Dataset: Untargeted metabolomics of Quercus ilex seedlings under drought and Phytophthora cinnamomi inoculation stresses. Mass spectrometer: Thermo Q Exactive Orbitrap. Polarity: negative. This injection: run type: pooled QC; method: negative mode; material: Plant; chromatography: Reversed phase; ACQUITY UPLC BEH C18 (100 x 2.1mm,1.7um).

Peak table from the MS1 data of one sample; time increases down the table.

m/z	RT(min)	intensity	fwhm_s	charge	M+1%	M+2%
156.066	2.98	2.4e6	11	1	8	-
697.056	2.98	8.1e5	4	2	78	-
407.096	2.98	4.7e5	8	-	-	-
680.101	2.99	2.5e6	5	2	73	-
550.031	2.99	1.4e6	4	2	69	-
609.125	2.99	8.4e5	7	1	39	-
123.045	2.99	8.3e5	7	-	-	-
528.036	2.99	7.6e5	3	2	46	-
782.060	3.02	1.5e6	3	2	92	-
399.150	3.02	7.7e5	5	1	17	-
672.103	3.02	7.4e5	4	2	73	-
463.109	3.03	8.7e5	3	-	-	-
331.103	3.03	7.5e5	9	-	-	-
363.129	3.03	7.3e5	4	-	-	-
783.569	3.03	6.4e5	7	-	-	-
393.049	3.05	4.4e6	4	1	16	3
318.098	3.05	9.2e5	4	-	-	-
377.108	3.05	6.2e5	9	-	-	-
113.556	3.05	5.7e5	11	-	-	-
754.593	3.05	5.7e5	6	-	-	-
659.048	3.05	5.2e5	4	-	-	-
323.134	3.07	3.3e6	8	1	14	-
401.108	3.07	1.9e6	6	1	20	-
671.096	3.07	1.1e6	4	2	62	-
421.112	3.07	5.7e5	4	-	-	-
487.109	3.09	2.2e6	4	1	25	-
218.103	3.09	2.1e6	7	1	9	-
881.045	3.09	9.3e5	5	1	38	-
897.187	3.09	6.1e5	5	1	52	-
78.959	3.10	2.7e6	8	-	-	-
483.078	3.10	2.6e6	5	1	23	-
830.097	3.10	1.2e6	5	2	86	-
329.087	3.10	4.7e5	7	-	-	-
581.055	3.10	4.5e5	4	-	-	-
592.624	3.12	4.7e5	11	-	-	-
528.036	3.12	4.4e5	3	-	-	-
405.049	3.13	4.7e6	4	1	16	-
576.127	3.13	4.6e6	4	2	67	-
748.109	3.13	2.9e6	3	2	71	-
497.130	3.13	2.0e6	3	1	19	-
335.134	3.13	1.6e6	4	1	17	-
299.077	3.13	7.0e5	7	-	-	-
549.102	3.13	6.8e5	5	-	-	-
466.989	3.13	5.5e5	4	-	-	-
625.116	3.13	4.7e5	5	2	61	-
475.033	3.14	2.2e6	6	2	52	-
951.074	3.14	6.6e5	8	-	-	-
198.041	3.14	5.0e5	6	-	-	-
449.130	3.14	4.9e5	8	-	-	-
797.098	3.14	4.4e5	3	-	-	-
536.070	3.16	2.1e6	4	2	57	-
533.070	3.16	1.2e6	5	1	20	-
184.061	3.16	8.5e5	6	-	-	-
541.025	3.16	6.7e5	4	2	44	-
928.108	3.16	5.7e5	4	2	96	-
112.418	3.16	4.5e5	7	-	-	-
327.051	3.17	3.9e6	5	1	15	-
561.065	3.17	2.9e6	5	1	28	7
279.108	3.17	1.5e6	6	1	14	-
849.128	3.17	1.4e6	4	1	40	-
531.075	3.17	8.9e5	4	-	-	-
978.141	3.17	5.3e5	4	2	82	-
451.124	3.19	2.7e6	9	1	21	-
316.033	3.19	2.4e6	3	2	28	-
509.093	3.19	1.6e6	5	1	22	-
610.059	3.19	1.4e6	6	-	-	-
834.110	3.19	1.1e6	3	2	92	-
732.096	3.19	7.0e5	5	2	104	-
163.025	3.19	6.2e5	20	-	-	-
720.158	3.19	6.0e5	5	-	-	-
112.419	3.19	4.5e5	13	-	-	-
405.082	3.20	1.1e6	8	1	21	-
601.054	3.21	4.0e6	4	2	74	-
662.042	3.21	1.8e6	5	2	61	-
659.059	3.21	9.6e5	3	2	76	-
647.047	3.21	5.2e5	6	1	42	-
674.523	3.21	4.8e5	3	2	81	-
651.521	3.23	2.0e6	5	2	67	-
609.052	3.23	7.0e5	4	2	57	-
619.064	3.23	4.6e5	4	2	41	-
626.074	3.23	4.6e5	2	-	-	-
881.193	3.24	3.4e6	4	1	48	16
204.030	3.24	1.8e6	7	1	11	-
467.119	3.24	1.7e6	3	1	23	-
617.068	3.24	1.3e6	4	2	78	-
891.133	3.24	6.3e5	4	2	83	-
345.119	3.24	5.5e5	8	-	-	-
411.129	3.24	5.4e5	7	-	-	-
112.981	3.26	2.3e6	16	-	-	-
584.124	3.26	1.5e6	18	2	67	-
211.061	3.26	8.2e5	5	-	-	-
1039.215	3.26	4.5e5	4	1	58	-
78.959	3.28	2.9e6	8	-	-	-
353.087	3.28	2.0e6	7	1	17	-
355.067	3.28	8.7e5	8	1	20	-
754.593	3.28	5.5e5	5	2	73	-
313.093	3.28	5.3e5	7	-	-	-
663.637	3.28	4.6e5	5	-	-	-
593.130	3.30	4.7e6	5	1	34	8
366.082	3.30	1.5e6	6	-	-	-
419.098	3.30	1.1e6	9	1	23	-
606.161	3.30	7.8e5	3	-	-	-
519.103	3.30	6.7e5	6	2	41	-
618.056	3.30	4.9e5	4	2	58	-
279.108	3.31	3.1e6	6	1	11	-
315.108	3.31	6.6e5	7	-	-	-
113.557	3.31	4.6e5	8	-	-	-
145.050	3.33	1.4e6	6	-	-	-
576.629	3.33	1.3e6	5	1	15	-
359.098	3.34	6.8e5	7	-	-	-
671.097	3.34	6.7e5	5	2	73	-
78.959	3.35	2.8e6	8	-	-	-
183.030	3.35	1.2e6	6	-	-	-
465.104	3.35	8.6e5	9	1	26	-
697.095	3.35	7.6e5	14	1	34	-
723.156	3.35	5.4e5	5	1	36	-
599.116	3.37	2.2e6	10	1	39	9
676.052	3.37	9.7e5	13	1	47	-
203.056	3.37	9.4e5	6	-	-	-
785.084	3.37	5.4e5	4	1	38	-
425.087	3.37	4.4e5	12	-	-	-
664.070	3.38	3.4e6	4	2	66	-
591.114	3.38	6.7e5	13	-	-	-
963.174	3.39	6.7e5	4	1	51	-
441.082	3.39	4.6e5	8	-	-	-
433.077	3.41	2.3e6	8	1	22	-
479.083	3.41	2.1e6	8	1	23	-
463.088	3.41	1.7e6	8	1	25	-
509.093	3.41	1.5e6	8	1	27	-
327.051	3.41	1.3e6	8	1	22	-
531.054	3.41	9.8e5	8	1	23	-
96.960	3.41	9.4e5	4	-	-	-
561.065	3.41	9.3e5	9	1	23	-
437.108	3.41	9.0e5	8	1	22	-
708.078	3.41	7.8e5	4	2	77	-
315.072	3.41	5.6e5	8	-	-	-
345.061	3.41	4.9e5	8	-	-	-
469.054	3.41	4.8e5	3	-	-	-
483.078	3.42	6.7e5	4	1	25	-
323.134	3.42	5.9e5	8	-	-	-
281.030	3.42	5.3e5	6	-	-	-
514.038	3.44	3.8e6	4	2	50	-
169.014	3.44	3.0e6	7	1	9	-
745.139	3.44	1.3e6	4	1	43	-
154.023	3.44	8.3e5	6	-	-	-
754.091	3.44	8.0e5	5	-	-	-
746.094	3.45	4.2e6	4	2	79	-
203.082	3.45	3.2e6	5	1	12	-
343.103	3.45	8.9e5	6	-	-	-
620.072	3.45	8.8e5	3	2	58	-
271.070	3.45	8.0e5	6	-	-	-
686.065	3.45	6.6e5	4	2	55	-
181.050	3.46	3.0e6	5	1	9	-
112.982	3.46	2.1e6	19	-	-	-
429.103	3.46	2.0e6	7	1	24	-
100.933	3.46	2.0e6	15	-	-	-
383.098	3.46	1.1e6	8	1	19	-
173.009	3.46	8.2e5	7	-	-	-
497.130	3.46	6.1e5	11	-	-	-
419.119	3.48	1.0e6	8	1	15	-
652.132	3.48	9.1e5	4	2	72	-
329.087	3.48	5.2e5	5	-	-	-
113.556	3.49	5.3e5	12	-	-	-
617.049	3.49	4.9e5	4	2	79	-
158.082	3.51	6.9e5	5	-	-	-
313.056	3.51	5.5e5	5	-	-	-
299.077	3.51	5.3e5	7	-	-	-
613.111	3.52	3.9e6	9	1	30	28
645.122	3.52	3.7e6	17	1	30	9
691.128	3.52	3.6e6	9	1	34	8
575.119	3.52	2.5e6	17	-	-	-
695.070	3.52	1.5e6	13	1	37	-
621.125	3.52	6.6e5	14	1	36	-
355.067	3.52	6.3e5	7	-	-	-
144.286	3.52	5.3e5	13	-	-	-
640.129	3.52	5.2e5	11	-	-	-
863.205	3.53	3.9e6	4	1	50	-
707.161	3.53	9.4e5	9	1	41	13
892.642	3.53	6.8e5	4	-	-	-
753.130	3.53	5.5e5	4	1	27	-
573.104	3.53	4.8e5	10	1	33	-
383.038	3.55	3.1e6	5	1	15	-
451.124	3.55	2.2e6	7	1	22	5
319.085	3.55	1.0e6	6	-	-	-
739.187	3.55	9.9e5	10	1	41	-
395.192	3.55	8.5e5	9	-	-	-
417.103	3.55	7.4e5	7	1	18	-
399.054	3.55	6.2e5	5	1	20	-
571.130	3.55	5.9e5	4	-	-	-
384.986	3.55	4.9e5	4	-	-	-
91.460	3.55	4.4e5	7	-	-	-
353.049	3.56	1.3e6	4	1	20	-
725.208	3.56	6.4e5	4	1	35	-
663.135	3.56	6.0e5	5	2	87	-
577.632	3.56	4.6e5	4	-	-	-
112.982	3.58	1.9e6	13	-	-	-
100.933	3.58	1.8e6	12	-	-	-
183.066	3.58	1.3e6	4	-	-	-
528.036	3.58	1.2e6	3	2	52	-
359.098	3.58	8.2e5	4	-	-	-
